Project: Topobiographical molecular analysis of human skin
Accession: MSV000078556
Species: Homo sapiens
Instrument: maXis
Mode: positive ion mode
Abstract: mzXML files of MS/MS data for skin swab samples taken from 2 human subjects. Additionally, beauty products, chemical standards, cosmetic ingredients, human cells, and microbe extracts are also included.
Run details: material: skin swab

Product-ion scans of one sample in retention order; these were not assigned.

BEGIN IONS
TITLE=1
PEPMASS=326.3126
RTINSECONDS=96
97.103 6
98.105 7
103.074 12
109.099 11
135.114 7
137.132 7
143.145 7
165.165 7
183.217 7
229.215 6
263.906 6
267.265 20
285.277 100
286.283 23
291.048 7
303.286 25
304.301 15
306.201 7
END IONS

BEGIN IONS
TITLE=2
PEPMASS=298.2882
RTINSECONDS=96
95.085 11
103.074 5
109.099 4
115.075 5
117.093 6
118.094 4
123.116 5
139.118 5
153.130 5
165.159 8
183.190 4
226.952 5
235.877 4
239.236 20
257.247 100
258.249 18
275.256 20
276.255 7
END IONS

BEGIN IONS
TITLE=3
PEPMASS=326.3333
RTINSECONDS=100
103.079 10
113.132 7
117.089 8
121.107 6
135.105 6
137.131 6
140.117 6
167.148 6
191.184 7
215.193 7
229.210 10
247.241 6
267.270 28
285.277 100
286.282 18
295.730 7
303.290 29
323.943 7
END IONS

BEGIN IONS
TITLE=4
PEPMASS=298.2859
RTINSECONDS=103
95.085 6
103.077 6
107.083 6
111.086 7
111.120 7
123.115 13
131.105 7
137.132 6
139.111 6
145.122 10
173.149 8
209.202 6
239.237 25
240.238 7
257.247 100
258.247 17
258.905 11
275.256 21
END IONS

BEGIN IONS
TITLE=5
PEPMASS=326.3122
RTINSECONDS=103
95.086 5
97.104 5
109.103 5
111.115 4
115.069 4
121.100 4
123.116 11
139.110 4
153.167 4
179.176 4
195.113 4
250.275 5
267.267 25
285.278 100
286.281 24
303.288 9
304.293 5
305.301 4
END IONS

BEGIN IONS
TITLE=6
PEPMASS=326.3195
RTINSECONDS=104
95.087 6
111.117 10
123.118 7
125.102 6
129.125 6
151.152 6
155.182 6
157.119 12
181.162 6
248.241 7
251.057 6
267.265 22
268.276 6
285.277 100
286.282 22
287.288 9
303.290 12
304.293 8
END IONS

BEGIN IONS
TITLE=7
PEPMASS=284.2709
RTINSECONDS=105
101.057 33
103.074 100
109.102 36
111.081 51
117.092 73
125.094 46
129.093 43
135.117 36
139.112 36
149.135 38
163.152 43
167.143 49
187.166 66
201.182 61
215.202 29
229.219 40
247.241 35
265.251 31
END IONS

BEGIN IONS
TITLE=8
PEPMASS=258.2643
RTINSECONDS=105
89.059 25
95.085 31
97.067 28
103.076 49
109.107 34
110.103 25
117.091 23
123.119 25
127.151 34
135.117 25
139.111 25
145.121 30
150.134 23
159.135 100
173.153 61
183.917 29
201.189 28
237.223 55
END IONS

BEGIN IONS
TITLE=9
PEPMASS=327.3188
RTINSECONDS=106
97.101 9
111.115 9
131.107 6
137.140 6
145.117 6
187.169 8
215.194 7
219.199 11
223.200 7
229.996 6
267.269 19
268.269 7
285.277 100
286.280 43
287.285 9
302.283 6
303.289 20
304.296 9
END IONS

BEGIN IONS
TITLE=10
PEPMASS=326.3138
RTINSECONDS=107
103.072 7
125.095 7
145.122 7
149.129 7
153.165 7
159.137 7
187.150 7
219.193 11
249.254 7
250.267 7
265.802 7
266.254 7
266.889 7
267.264 21
268.263 7
285.277 100
286.282 35
303.291 20
END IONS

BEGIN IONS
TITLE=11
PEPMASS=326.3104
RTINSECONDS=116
95.083 7
98.108 7
109.104 8
117.100 8
123.117 6
124.121 9
139.107 6
150.134 6
177.140 6
181.158 10
229.243 6
265.258 6
267.269 11
268.285 7
285.279 100
286.278 27
303.285 14
304.289 8
END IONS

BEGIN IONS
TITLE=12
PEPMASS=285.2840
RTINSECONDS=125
103.075 75
109.104 35
117.094 58
121.100 54
122.100 35
137.125 37
139.110 100
159.134 54
168.144 38
173.151 45
191.177 66
201.182 48
203.196 37
205.191 48
215.200 58
225.036 38
233.207 37
248.244 54
END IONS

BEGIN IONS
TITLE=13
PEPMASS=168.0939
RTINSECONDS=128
114.986 7
117.090 24
118.090 5
125.987 13
131.106 22
132.060 8
132.113 6
135.045 5
147.029 7
148.078 8
149.116 100
149.963 13
150.122 20
152.125 7
152.963 7
165.985 5
END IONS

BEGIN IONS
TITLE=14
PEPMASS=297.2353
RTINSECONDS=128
103.076 8
109.101 13
111.113 8
113.098 8
117.090 16
149.114 30
162.997 8
173.151 8
177.164 12
191.057 8
219.210 16
239.236 14
255.236 9
257.247 100
258.246 16
263.232 9
275.257 20
279.234 8
END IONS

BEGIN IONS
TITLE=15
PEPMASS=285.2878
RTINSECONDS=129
93.068 38
103.075 100
104.080 27
107.085 39
111.118 47
112.126 26
115.075 44
117.094 71
121.105 44
129.091 28
145.122 26
149.131 39
153.124 40
157.127 26
167.142 40
187.167 49
265.251 40
266.256 57
END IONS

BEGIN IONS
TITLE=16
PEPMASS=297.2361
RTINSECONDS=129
103.072 8
109.106 15
117.091 7
125.131 8
135.121 9
149.116 12
177.090 10
179.176 8
237.071 9
239.237 8
250.937 8
257.246 100
258.247 40
259.244 17
275.259 26
279.228 9
281.238 8
295.211 8
END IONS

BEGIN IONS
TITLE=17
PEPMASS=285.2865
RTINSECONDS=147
97.099 45
101.060 54
117.091 86
135.116 49
139.108 46
145.122 95
149.130 100
163.150 51
164.154 45
173.154 60
174.156 62
177.163 65
178.165 69
187.172 55
188.173 52
213.189 65
215.199 54
265.247 55
END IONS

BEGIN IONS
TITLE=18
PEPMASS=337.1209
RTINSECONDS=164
135.001 62
147.119 76
151.095 100
199.930 51
243.883 51
279.963 62
296.993 51
313.069 65
315.010 51
329.200 54
331.210 57
END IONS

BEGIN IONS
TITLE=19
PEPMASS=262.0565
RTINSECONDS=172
100.932 6
100.989 7
129.019 11
130.023 6
130.975 6
131.038 6
132.060 7
154.074 8
156.077 6
167.058 6
171.981 9
172.010 6
182.105 100
183.112 6
189.991 7
217.050 19
235.060 10
249.277 7
END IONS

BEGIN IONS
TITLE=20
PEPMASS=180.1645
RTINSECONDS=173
89.052 5
100.992 9
101.098 21
107.070 69
110.046 10
119.053 10
126.043 13
128.060 16
132.056 5
135.056 7
141.069 7
145.019 10
154.075 59
160.096 7
163.028 10
163.132 100
163.940 6
164.136 9
END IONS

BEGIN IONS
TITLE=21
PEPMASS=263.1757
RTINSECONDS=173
116.963 4
149.052 3
163.029 5
182.105 100
184.100 4
201.079 6
202.083 3
205.988 5
217.051 7
219.088 11
232.040 5
235.064 4
252.184 3
END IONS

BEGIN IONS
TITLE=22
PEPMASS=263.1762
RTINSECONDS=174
103.022 4
118.943 6
126.042 12
132.060 4
135.947 4
145.016 5
147.947 4
154.077 4
157.060 5
182.106 100
183.109 7
184.100 6
191.109 4
193.077 4
201.076 9
208.046 4
219.088 7
261.110 5
END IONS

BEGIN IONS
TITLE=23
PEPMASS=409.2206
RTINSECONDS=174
111.012 22
129.022 32
131.038 15
138.989 10
147.034 22
157.053 9
161.971 11
162.982 9
166.047 9
175.061 12
193.075 26
201.080 16
211.084 9
237.098 11
247.083 100
248.085 24
249.091 13
265.096 57
END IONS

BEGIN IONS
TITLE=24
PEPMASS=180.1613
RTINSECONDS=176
101.096 13
107.070 90
108.073 12
111.014 7
112.109 7
113.025 8
119.053 9
126.044 7
128.061 8
141.064 7
145.064 7
154.078 20
156.099 11
163.132 100
164.136 13
165.129 7
170.969 7
171.979 7
END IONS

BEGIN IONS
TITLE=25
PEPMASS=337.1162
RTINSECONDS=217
210.945 88
257.966 100
275.079 56
277.228 80
284.864 76
289.057 80
306.936 92
333.924 80
END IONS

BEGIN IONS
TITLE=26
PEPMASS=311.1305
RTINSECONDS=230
105.035 18
153.052 10
160.993 25
180.013 10
193.002 9
197.011 16
217.091 12
220.083 11
223.080 100
226.075 20
232.083 35
233.088 10
235.090 11
248.017 10
251.062 14
271.030 11
278.282 11
309.042 18
END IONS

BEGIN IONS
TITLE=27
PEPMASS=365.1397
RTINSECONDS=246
97.100 82
139.870 79
171.104 75
227.081 68
271.908 71
283.888 82
285.286 100
286.066 68
329.210 68
363.209 68
END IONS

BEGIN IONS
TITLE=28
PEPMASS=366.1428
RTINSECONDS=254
133.977 100
241.031 80
243.093 60
327.319 76
340.895 80
342.879 76
END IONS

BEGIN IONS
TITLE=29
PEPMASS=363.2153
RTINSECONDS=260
115.977 61
136.930 71
149.023 71
163.074 100
164.076 48
194.968 64
237.098 94
244.087 74
250.084 64
280.139 42
293.097 64
327.187 90
328.196 77
343.155 45
END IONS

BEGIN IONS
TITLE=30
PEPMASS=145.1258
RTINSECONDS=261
103.076 100
104.011 28
109.099 43
115.071 22
117.093 19
118.099 24
118.942 30
123.961 23
125.042 24
126.956 24
127.111 21
127.158 28
131.962 26
END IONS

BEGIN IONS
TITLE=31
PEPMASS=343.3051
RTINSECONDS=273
163.077 20
173.093 5
240.231 100
241.233 21
242.236 5
266.140 3
286.279 3
END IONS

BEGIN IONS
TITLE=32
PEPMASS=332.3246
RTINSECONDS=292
98.919 21
105.029 24
142.093 24
149.060 100
150.060 26
151.147 24
152.133 21
168.924 23
184.114 24
221.951 27
239.238 21
270.281 43
308.865 21
309.098 24
313.201 21
END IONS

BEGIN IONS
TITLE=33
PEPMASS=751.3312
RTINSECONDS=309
303.120 5
356.994 5
415.211 4
437.192 100
438.194 28
439.201 11
440.209 4
476.044 6
513.021 4
534.129 6
657.998 5
672.969 4
679.007 4
END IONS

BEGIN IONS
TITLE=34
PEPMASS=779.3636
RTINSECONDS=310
268.258 4
289.077 5
311.835 4
349.714 8
365.142 6
366.136 13
437.192 100
437.326 5
438.197 25
439.203 11
454.070 4
466.240 5
END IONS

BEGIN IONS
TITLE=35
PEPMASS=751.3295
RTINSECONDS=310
161.094 4
182.005 4
212.061 5
288.135 4
296.065 4
303.113 5
335.171 4
337.105 6
370.289 6
415.217 7
432.231 4
437.192 100
438.195 32
439.199 11
502.271 4
538.116 4
END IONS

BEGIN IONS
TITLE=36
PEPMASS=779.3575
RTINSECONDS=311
177.085 7
184.082 7
184.913 6
342.895 7
365.139 12
399.785 6
434.077 7
437.193 100
438.198 24
439.194 5
729.394 6
END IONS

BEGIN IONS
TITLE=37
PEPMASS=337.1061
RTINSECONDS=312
313.062 8
335.069 8
337.107 100
END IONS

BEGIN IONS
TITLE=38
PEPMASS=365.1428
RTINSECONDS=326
262.987 83
268.092 70
317.861 67
323.164 100
324.167 57
341.181 70
363.152 43
END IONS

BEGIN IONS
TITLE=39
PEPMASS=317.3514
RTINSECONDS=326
97.972 24
105.032 29
127.003 27
139.018 24
141.957 38
149.061 100
158.005 29
177.090 26
205.161 29
221.999 26
292.893 27
304.884 26
END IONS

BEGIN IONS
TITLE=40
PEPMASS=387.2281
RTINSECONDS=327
117.069 7
128.061 6
130.082 8
131.082 6
135.081 9
145.066 8
147.079 16
163.109 6
173.100 21
191.105 100
192.110 16
213.085 6
237.149 50
238.152 10
296.072 8
315.091 6
315.882 6
368.150 7
END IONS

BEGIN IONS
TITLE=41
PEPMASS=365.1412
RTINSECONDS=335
200.062 3
363.155 100
365.136 48
END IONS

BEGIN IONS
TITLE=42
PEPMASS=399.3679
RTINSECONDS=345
135.077 10
157.007 5
191.104 10
209.123 4
219.965 7
296.293 100
297.298 20
310.173 7
317.132 5
319.948 5
326.270 7
335.163 4
351.873 5
353.161 4
355.830 6
376.856 5
397.237 5
END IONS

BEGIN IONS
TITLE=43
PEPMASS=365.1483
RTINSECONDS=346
115.120 42
243.099 38
267.981 51
274.830 42
286.918 42
321.907 42
323.158 31
327.298 47
360.258 44
363.153 100
363.253 42
END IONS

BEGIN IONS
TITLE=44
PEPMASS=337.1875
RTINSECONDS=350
193.091 90
218.867 90
295.204 100
END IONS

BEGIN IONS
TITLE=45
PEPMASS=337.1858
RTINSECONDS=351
110.958 74
244.967 70
248.901 70
265.151 81
289.940 100
332.023 74
335.181 81
END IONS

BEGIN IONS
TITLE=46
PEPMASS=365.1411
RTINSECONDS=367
193.149 6
222.959 10
243.099 6
363.150 5
363.260 8
365.136 100
END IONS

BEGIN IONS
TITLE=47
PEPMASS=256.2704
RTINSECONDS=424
98.960 87
102.096 100
111.078 100
139.865 83
149.132 83
172.169 87
187.167 83
195.908 83
219.197 87
226.949 96
254.165 96
254.204 83
END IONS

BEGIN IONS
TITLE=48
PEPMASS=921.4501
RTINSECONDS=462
247.935 23
319.934 36
321.929 18
342.913 21
350.968 27
433.940 20
436.941 18
541.978 17
543.961 16
545.955 24
563.962 34
565.962 84
604.546 16
655.981 16
657.984 21
677.978 86
789.988 100
790.995 20
END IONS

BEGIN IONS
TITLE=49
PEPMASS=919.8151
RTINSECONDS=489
175.986 25
229.919 23
247.933 33
248.926 27
256.965 22
321.926 48
342.926 23
451.952 22
453.955 25
545.946 31
565.961 91
602.533 22
603.542 42
657.977 32
675.976 24
677.978 67
789.987 100
790.991 34
END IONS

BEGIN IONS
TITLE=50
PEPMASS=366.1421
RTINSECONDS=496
243.098 37
283.845 21
320.863 20
366.139 100
END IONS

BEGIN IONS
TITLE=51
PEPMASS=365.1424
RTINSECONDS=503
107.965 100
153.128 49
158.965 47
330.217 44
336.176 51
END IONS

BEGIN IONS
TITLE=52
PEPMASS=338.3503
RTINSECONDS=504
95.087 42
97.099 40
109.102 67
111.115 49
137.128 47
149.132 76
153.155 51
167.140 44
181.158 47
190.903 47
225.884 47
226.219 44
247.235 98
282.277 42
299.293 42
303.307 44
321.313 100
322.317 40
END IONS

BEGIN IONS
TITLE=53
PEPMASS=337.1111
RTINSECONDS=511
107.966 81
128.953 100
221.916 91
252.865 95
290.875 95
294.914 95
321.301 100
322.317 100
END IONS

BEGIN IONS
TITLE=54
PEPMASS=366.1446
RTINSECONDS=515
154.057 85
176.929 85
185.888 73
230.929 73
244.106 73
284.830 100
295.235 73
END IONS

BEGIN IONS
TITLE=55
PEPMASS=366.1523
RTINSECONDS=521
128.978 96
183.087 83
195.126 100
215.197 83
243.096 78
END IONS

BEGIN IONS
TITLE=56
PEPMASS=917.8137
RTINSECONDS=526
111.078 27
175.131 31
233.183 34
238.952 31
250.910 29
321.928 36
339.936 49
380.289 36
453.947 44
543.958 39
565.963 50
601.512 36
603.535 88
604.540 56
605.553 57
657.971 31
677.978 75
789.991 100
END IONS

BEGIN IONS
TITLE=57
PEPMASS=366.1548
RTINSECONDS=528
107.966 100
231.059 66
233.040 57
242.775 63
END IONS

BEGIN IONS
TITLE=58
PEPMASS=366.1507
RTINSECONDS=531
105.033 47
107.961 41
152.101 49
243.099 100
319.276 37
END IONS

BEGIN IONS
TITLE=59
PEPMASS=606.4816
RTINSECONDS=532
109.102 45
115.113 64
117.093 43
156.045 36
203.071 40
212.171 45
233.180 38
237.124 43
281.055 53
301.713 40
541.413 38
546.361 43
597.956 94
598.463 100
598.953 60
600.444 53
601.924 40
604.400 42
END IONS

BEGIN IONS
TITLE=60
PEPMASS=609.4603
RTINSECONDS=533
115.111 17
117.092 10
173.154 38
270.719 10
271.239 9
289.241 10
306.894 9
347.946 9
597.958 22
598.463 38
599.463 21
600.397 10
600.435 15
600.943 10
606.467 77
606.674 9
606.970 100
607.471 54
END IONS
